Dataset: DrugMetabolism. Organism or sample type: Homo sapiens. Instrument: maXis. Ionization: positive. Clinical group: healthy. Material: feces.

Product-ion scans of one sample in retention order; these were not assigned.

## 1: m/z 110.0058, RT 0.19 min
(110.004 100) (82.009 91) (100.019 56) (86.988 46) (104.999 41) (87.038 14) (97.029 13) (84.006 9) (96.986 7)

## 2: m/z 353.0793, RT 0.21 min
(353.076 100) (272.065 52) (250.941 15) (300.915 15) (256.947 14) (320.964 14) (348.937 13) (281.967 12) (240.995 12) (314.909 12) (167.026 11) (322.004 11) (323.085 11) (218.905 11) (298.741 11) (339.401 11) (338.996 10) (293.872 9)

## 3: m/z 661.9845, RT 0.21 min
(659.988 100) (353.075 8) (482.085 7) (622.037 7) (272.073 6) (455.537 6) (441.664 6) (372.066 6) (437.039 5) (292.682 5) (313.674 5) (411.028 5) (474.055 5) (361.029 5) (426.071 5) (309.019 4) (467.986 4) (473.942 4)

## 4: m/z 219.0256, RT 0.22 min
(219.027 100) (200.043 48) (209.048 27) (191.037 17) (182.041 5) (168.003 5) (201.005 5) (163.102 4) (170.998 4) (105.029 4) (177.005 4) (110.972 3) (146.951 3) (183.052 3) (184.007 3) (173.024 3) (192.056 3) (202.089 3)

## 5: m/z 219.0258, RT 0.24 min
(219.026 100) (191.039 42) (105.031 16) (200.046 14) (209.046 10) (155.030 7) (182.033 6) (113.007 6) (178.998 6) (130.981 6) (161.030 6) (182.070 6) (204.047 5) (190.951 5) (173.008 5) (201.064 5) (173.088 5) (200.230 4)

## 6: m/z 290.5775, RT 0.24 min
(200.043 100) (191.037 17) (209.051 17) (127.036 7) (170.031 6) (155.027 6)

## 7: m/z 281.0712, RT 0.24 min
(192.054 100) (183.048 41) (200.042 23) (191.040 12) (153.035 11) (156.043 11) (147.037 10) (146.023 8) (249.030 8) (162.041 7) (174.970 7) (262.137 7) (164.032 6) (273.074 6) (193.052 6) (161.030 5) (229.034 5) (234.989 5)

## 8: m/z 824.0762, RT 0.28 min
(203.053 100) (644.010 83) (645.011 12) (204.051 8) (485.138 6) (350.892 5) (645.994 5) (618.668 4) (646.041 4)

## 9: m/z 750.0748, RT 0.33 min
(129.049 100) (644.013 19) (130.053 14) (729.918 14) (205.082 13) (448.517 11) (326.078 10) (360.079 10) (268.058 9) (705.994 9) (538.958 9) (421.892 8) (645.000 8) (637.923 8) (221.051 8) (325.131 8) (488.057 8) (659.136 8)

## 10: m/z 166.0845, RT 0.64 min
(120.077 100) (166.084 58) (131.044 16) (149.055 9) (84.952 7) (125.978 6) (121.081 5) (142.971 5) (143.033 5) (118.943 5)

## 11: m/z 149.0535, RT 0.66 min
(149.057 100) (105.029 12) (96.992 5) (132.931 4)

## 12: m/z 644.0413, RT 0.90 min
(602.014 100) (640.973 35) (149.053 34) (563.893 31) (490.995 29) (309.060 27) (310.906 27) (642.510 23) (622.556 22) (164.920 21) (523.178 21) (424.824 20) (465.990 20) (469.798 20) (473.852 20) (493.093 20) (540.190 20) (365.141 19)

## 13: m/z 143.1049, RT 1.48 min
(143.104 100) (125.094 62) (97.097 25) (124.955 6) (107.080 6) (85.057 6) (113.966 6) (112.964 5)

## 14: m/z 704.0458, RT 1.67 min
(644.005 100) (602.019 12) (644.087 10) (644.999 9) (338.744 8) (556.935 8) (537.960 8) (574.996 7) (600.937 7) (660.084 7) (701.243 7) (332.893 6) (406.900 6) (474.786 6) (541.948 6) (614.839 6) (80.942 6) (514.698 6)

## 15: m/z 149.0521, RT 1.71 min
(105.031 100)

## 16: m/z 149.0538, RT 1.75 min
(105.028 100) (124.995 82) (117.016 59) (130.087 52) (133.005 50) (131.929 48) (135.042 48) (131.996 36)

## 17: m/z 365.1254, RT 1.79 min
(245.006 100) (149.061 86) (243.017 79) (293.895 69) (254.917 62) (234.076 59)

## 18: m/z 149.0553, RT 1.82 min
(149.057 100) (105.037 15) (127.997 4)

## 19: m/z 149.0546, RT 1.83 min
(149.058 100) (105.030 10) (106.020 2)

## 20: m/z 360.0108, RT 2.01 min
(163.072 100) (331.019 11) (164.078 10) (318.065 10) (316.869 10) (328.990 9) (269.090 9) (348.961 9) (347.940 8) (195.109 8) (294.967 8) (262.932 8) (289.038 8) (350.117 8) (353.917 8) (227.026 8) (232.068 8) (117.054 7)

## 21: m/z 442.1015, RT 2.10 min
(291.085 100) (399.062 50) (139.040 39) (267.014 39) (357.063 36) (267.054 29) (292.092 29) (319.062 29) (331.089 29) (341.230 28) (227.019 25) (339.052 25) (170.993 24) (399.009 24) (439.857 24) (338.118 22)

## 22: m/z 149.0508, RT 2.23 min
(105.031 100) (105.066 49) (137.063 45) (131.990 24)

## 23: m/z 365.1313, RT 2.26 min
(365.137 100) (347.169 5) (164.078 3) (237.010 3) (266.894 3) (284.950 3) (250.088 3) (304.175 3) (340.945 2) (250.852 2) (271.090 2) (283.854 2)

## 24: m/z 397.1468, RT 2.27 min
(397.148 100) (337.105 29) (149.062 13) (372.447 13) (226.114 11) (357.090 10) (366.994 10) (187.104 9) (271.873 8) (273.000 8) (352.100 8) (311.147 8) (290.101 8) (191.054 7) (260.057 7) (183.062 7) (279.146 7) (339.017 6)

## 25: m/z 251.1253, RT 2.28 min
(251.125 100) (229.075 12) (209.952 12) (139.046 12) (191.110 11) (240.050 9) (209.060 7) (239.041 6) (205.127 5)

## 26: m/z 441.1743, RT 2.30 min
(441.175 100) (338.113 10) (264.080 10) (417.082 9) (421.151 8) (280.123 7) (418.101 7) (208.077 7) (283.023 6) (113.059 6) (407.085 6) (163.074 5) (337.103 5) (130.999 5) (321.370 5) (238.027 5) (407.122 5) (318.086 4)

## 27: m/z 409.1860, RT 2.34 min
(409.183 100) (391.199 13) (238.985 9) (140.066 8) (402.046 8) (368.937 8) (392.172 8) (317.060 7) (155.023 7) (256.949 7) (258.891 6) (324.033 6) (142.123 6) (149.059 6) (366.881 5) (407.204 5) (231.145 5) (265.031 5)

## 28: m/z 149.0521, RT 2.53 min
(105.030 100) (125.036 42) (132.001 30) (121.060 23) (132.921 23)

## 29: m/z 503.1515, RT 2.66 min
(503.153 100) (337.097 14) (500.193 14) (218.071 10) (275.045 10) (483.280 9) (486.121 9) (415.201 9) (199.132 8) (265.145 8) (496.005 8) (460.150 7) (500.677 7) (209.165 7) (220.099 7) (399.090 7) (197.010 7) (249.156 7)

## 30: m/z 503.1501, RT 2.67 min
(503.154 100) (501.564 14) (500.307 12) (277.064 11) (247.089 10) (145.039 9) (407.305 9) (313.135 8) (99.074 8) (493.683 8) (247.051 8) (385.182 8) (337.110 7) (341.044 7) (359.086 7) (501.235 7) (163.041 6) (481.482 6)

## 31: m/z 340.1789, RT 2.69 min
(338.107 100) (340.178 87) (163.076 13) (219.056 7) (268.852 7) (338.186 7) (81.029 6) (303.995 6) (315.106 6) (127.086 6) (249.083 6) (278.071 6) (247.067 5) (338.671 5) (140.047 5) (167.087 5) (279.025 5) (292.915 5)

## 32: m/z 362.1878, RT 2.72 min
(362.190 100) (163.077 17) (317.098 9) (360.181 6) (246.140 6) (166.090 5) (177.108 5) (331.011 5) (331.166 5) (300.105 5) (243.090 5) (264.069 5) (310.220 5) (289.712 4) (359.656 4) (127.069 4) (281.151 4) (319.130 4)

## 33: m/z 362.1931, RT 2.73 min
(362.191 100) (355.000 19) (206.084 14) (164.078 14) (235.127 13) (253.197 12) (149.022 11) (282.048 11) (263.946 10) (319.065 10) (360.337 10) (150.059 10) (266.932 10) (195.126 9) (315.970 9) (322.125 9) (307.143 9) (325.213 9)

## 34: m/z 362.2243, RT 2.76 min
(164.079 100) (146.098 89) (223.980 80) (164.107 59) (247.939 59) (306.973 57) (89.056 55) (124.080 55) (302.114 55) (343.143 52) (292.131 50) (89.044 48) (148.987 45) (177.115 43) (276.026 43) (164.057 41) (179.126 41) (230.926 39)

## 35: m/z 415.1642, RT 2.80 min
(415.167 100) (245.068 81) (263.080 70) (227.058 23) (263.049 18) (228.057 10) (281.095 10) (211.093 9) (413.207 9) (264.091 7) (255.040 6) (209.047 6) (192.079 6) (144.068 5) (221.173 5) (232.096 5) (312.050 5) (342.085 5)

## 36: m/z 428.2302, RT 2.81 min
(428.234 100) (133.081 6) (243.043 6) (425.219 6) (301.028 5) (177.112 5) (265.168 5) (327.148 4) (332.091 4) (268.097 4) (382.041 4) (149.055 4) (311.125 4) (339.165 4) (174.061 4) (239.109 4) (155.066 3) (215.111 3)

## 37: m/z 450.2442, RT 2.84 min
(450.244 100) (439.245 7) (365.159 6) (447.727 5) (418.671 4) (447.229 4) (331.072 4) (438.441 3) (144.074 3) (133.066 3) (207.114 3) (326.028 3) (406.091 3) (195.095 3) (240.124 3) (322.015 3) (435.875 3) (89.056 3)

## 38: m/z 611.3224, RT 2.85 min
(611.325 100) (608.320 33) (267.055 14) (609.206 12) (383.082 12) (83.046 9) (421.025 9) (89.058 8) (228.136 8) (436.985 8) (133.084 8) (139.033 7) (360.204 7) (366.200 7) (393.048 7) (526.022 7) (295.140 7) (338.026 7)

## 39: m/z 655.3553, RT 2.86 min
(337.105 100) (338.108 78) (655.348 50) (339.102 9) (494.767 9) (653.363 9) (552.433 8) (184.074 7) (458.164 7) (413.676 7) (520.145 7) (371.223 6) (365.081 6) (511.532 6) (602.291 6) (641.202 6) (484.935 6) (548.131 6)

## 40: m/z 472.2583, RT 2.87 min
(472.256 100) (237.090 10) (469.244 7) (441.779 6) (469.748 6) (430.222 5) (453.506 5) (349.676 5) (261.116 5) (243.073 4) (188.096 4) (282.121 4) (385.149 4) (330.009 4) (300.067 4) (338.111 4) (355.131 4) (371.090 4)

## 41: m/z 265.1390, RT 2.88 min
(265.143 100) (217.064 13) (225.016 8) (249.152 8) (193.073 8) (250.027 7) (241.101 6) (259.080 6) (126.993 6) (197.045 6) (209.083 6) (236.123 5) (99.042 5) (175.088 5) (199.076 5) (200.937 5) (223.055 4)

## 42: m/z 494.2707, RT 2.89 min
(494.272 100) (491.276 13) (210.115 7) (185.086 6) (303.192 6) (337.102 6) (492.256 5) (339.009 4) (363.122 4) (352.078 4) (418.080 4) (466.289 4) (105.023 4) (491.218 4) (169.014 4) (174.002 4) (415.146 4) (492.238 4)

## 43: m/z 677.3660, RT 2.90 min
(677.368 100) (365.138 77) (674.353 38) (337.106 35) (674.870 18) (366.140 17) (338.108 13) (603.003 11) (666.884 9) (305.161 8) (133.088 8) (367.156 7) (116.070 7) (481.258 7) (552.005 7) (675.388 7) (445.118 7) (403.194 6)

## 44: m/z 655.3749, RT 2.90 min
(338.107 100) (337.104 75) (580.315 16) (339.105 15) (347.149 14) (133.083 11) (652.900 11) (638.823 9) (177.104 9) (231.139 9) (649.666 9) (649.430 9) (653.226 9) (371.229 9) (639.300 9) (362.139 8) (501.723 8) (337.337 8)

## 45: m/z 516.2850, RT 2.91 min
(516.284 100) (177.108 7) (210.124 7) (513.779 6) (320.186 6) (89.056 5) (514.772 5) (332.104 4) (328.094 4) (198.073 4) (334.096 4) (499.244 4) (173.075 4) (233.076 4) (488.197 4) (211.164 4) (331.156 4) (362.148 4)

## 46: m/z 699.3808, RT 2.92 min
(699.380 100) (696.364 12) (287.060 9) (233.073 8) (688.898 7) (465.094 7) (316.691 7) (324.037 7) (421.481 7) (488.977 7) (646.408 7) (696.845 7) (564.671 6) (516.533 6) (390.985 6) (697.869 6) (89.056 6) (697.414 6)

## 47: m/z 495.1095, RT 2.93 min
(303.030 100) (459.134 59) (285.065 37) (267.055 33) (285.019 22) (305.027 19) (249.044 14) (286.069 13) (301.095 13) (311.077 12) (461.138 12) (304.032 11) (197.009 11) (178.984 9) (495.111 8) (493.191 7) (287.016 6) (160.992 6)

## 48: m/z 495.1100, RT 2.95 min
(303.031 100) (459.140 44) (305.027 37) (267.051 33) (285.064 26) (268.056 25) (285.024 22) (493.228 18) (215.022 17) (460.139 15) (249.046 13) (304.037 13) (133.075 13) (311.081 12) (87.045 12) (287.025 11) (327.056 10) (388.099 10)

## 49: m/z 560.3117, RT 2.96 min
(560.311 100) (337.104 19) (155.101 15) (530.919 12) (558.646 12) (503.101 11) (188.104 11) (370.063 11) (180.099 10) (477.147 10) (526.906 10) (239.981 9) (191.070 9) (349.159 9) (149.047 9) (186.950 9) (290.006 8) (460.084 8)

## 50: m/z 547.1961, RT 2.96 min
(337.104 100) (338.105 18) (233.077 13) (89.055 5)

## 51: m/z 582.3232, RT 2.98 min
(582.321 100) (579.312 13) (446.069 9) (408.057 8) (337.113 8) (580.354 7) (409.085 6) (571.828 6) (269.103 6) (358.129 6) (166.086 6) (580.810 6) (515.130 6) (133.083 6) (437.017 6) (467.147 6) (503.250 6) (551.241 6)

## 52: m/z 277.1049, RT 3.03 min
(277.102 100) (159.045 9) (246.120 8) (213.914 7) (229.057 7) (195.046 7) (251.077 7) (167.021 6) (201.088 6) (260.049 6) (186.989 5) (199.967 5) (149.091 5) (274.283 5) (199.134 4) (252.997 4) (273.864 4)

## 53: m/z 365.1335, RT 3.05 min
(365.136 100) (363.202 7) (279.157 5) (279.971 4) (162.099 4) (361.037 4) (334.099 4) (303.132 4) (289.135 3) (306.015 3) (311.961 3) (180.985 3) (268.924 3) (305.135 3) (189.083 3) (255.083 3) (284.140 3) (245.032 3)

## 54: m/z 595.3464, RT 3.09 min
(595.348 100) (593.332 79) (470.277 32) (471.269 19) (344.165 18) (345.175 13) (468.254 13) (592.298 12) (592.376 7) (343.165 7) (433.171 7) (269.159 6) (288.984 6) (300.178 6) (466.159 6) (337.114 5) (343.120 5) (403.492 5)

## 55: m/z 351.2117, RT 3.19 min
(349.202 100) (349.157 80) (311.120 40) (333.135 38) (243.147 36) (340.003 35) (348.747 34) (329.085 33) (249.079 31) (305.138 31) (337.032 30) (208.007 28) (313.238 28) (308.069 27) (149.057 26) (300.910 26) (328.975 26) (143.103 25)

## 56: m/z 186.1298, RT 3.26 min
(163.113 100) (145.104 35) (181.121 26) (127.091 24) (186.127 18) (94.987 8) (164.111 7) (75.019 7) (144.084 6) (105.932 6) (89.037 5) (181.003 5) (108.052 5) (121.068 5) (162.999 4) (163.935 4)

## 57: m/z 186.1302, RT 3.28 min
(163.112 100) (181.120 25) (145.100 16) (146.957 16) (165.974 15) (121.063 13) (102.962 13) (147.103 11) (127.094 10) (164.116 9) (89.041 9) (162.997 9) (167.106 8) (144.990 8) (136.091 8) (158.923 8) (174.966 8) (183.128 8)

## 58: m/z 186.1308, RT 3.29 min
(163.113 100) (127.091 40) (186.130 23) (145.101 20) (181.121 16) (75.022 11) (163.931 8) (164.116 5) (156.019 5) (147.099 5) (77.002 4)

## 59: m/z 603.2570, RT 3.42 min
(365.137 100) (261.112 26) (366.142 17) (215.142 5) (262.312 4) (543.229 4) (170.986 4)

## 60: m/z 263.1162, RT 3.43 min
(261.109 100) (263.112 21) (233.127 4)
